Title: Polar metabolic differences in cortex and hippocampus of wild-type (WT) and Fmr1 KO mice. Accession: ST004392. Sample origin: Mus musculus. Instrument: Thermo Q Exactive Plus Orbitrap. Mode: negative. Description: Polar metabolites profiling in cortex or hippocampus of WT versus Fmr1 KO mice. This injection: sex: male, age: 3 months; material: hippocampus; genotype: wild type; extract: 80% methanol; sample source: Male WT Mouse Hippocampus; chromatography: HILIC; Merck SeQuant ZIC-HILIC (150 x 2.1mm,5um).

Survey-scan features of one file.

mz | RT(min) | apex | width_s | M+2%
117.054 | 3.13 | 1.6e5 | 37 | -
124.039 | 3.13 | 3.4e4 | 51 | -
175.115 | 3.16 | 4.2e4 | 147 | -
122.032 | 3.16 | 3.8e4 | 49 | -
130.094 | 3.16 | 3.0e4 | 29 | -
169.086 | 3.16 | 2.9e4 | 16 | -
186.114 | 3.18 | 3.0e4 | 52 | -
176.038 | 3.20 | 2.0e5 | 40 | -
805.382 | 3.23 | 6.2e4 | 10 | -
611.043 | 3.23 | 3.9e4 | 19 | -
203.049 | 3.23 | 3.7e4 | 25 | -
91.029 | 3.28 | 2.7e5 | 10 | -
806.051 | 3.28 | 4.6e4 | 14 | -
182.012 | 3.28 | 4.0e4 | 30 | -
258.921 | 3.28 | 4.7e4 | 49 | -
102.000 | 3.30 | 4.9e4 | 10 | -
140.071 | 3.30 | 3.0e4 | 51 | -
122.966 | 3.30 | 2.9e4 | 49 | -
194.905 | 3.32 | 7.8e4 | 108 | -
604.537 | 3.32 | 7.3e4 | 14 | -
77.968 | 3.32 | 3.6e4 | 87 | -
129.091 | 3.35 | 2.3e5 | 28 | -
113.034 | 3.35 | 7.4e4 | 25 | -
188.002 | 3.35 | 6.3e4 | 16 | -
248.080 | 3.35 | 3.4e4 | 9 | -
178.061 | 3.35 | 3.1e4 | 13 | -
143.107 | 3.37 | 3.3e5 | 55 | -
82.028 | 3.37 | 1.6e5 | 10 | -
128.034 | 3.37 | 1.2e5 | 114 | -
189.131 | 3.37 | 4.9e4 | 185 | -
132.019 | 3.37 | 3.7e4 | 13 | -
155.035 | 3.37 | 3.5e4 | 7 | -
188.939 | 3.37 | 3.4e4 | 64 | -
90.008 | 3.40 | 2.5e5 | 115 | -
137.035 | 3.40 | 8.6e4 | 42 | -
196.062 | 3.40 | 4.7e4 | 12 | -
108.038 | 3.40 | 4.6e4 | 25 | -
204.088 | 3.40 | 3.7e4 | 29 | -
135.067 | 3.40 | 3.7e4 | 17 | -
177.041 | 3.40 | 3.5e4 | 20 | -
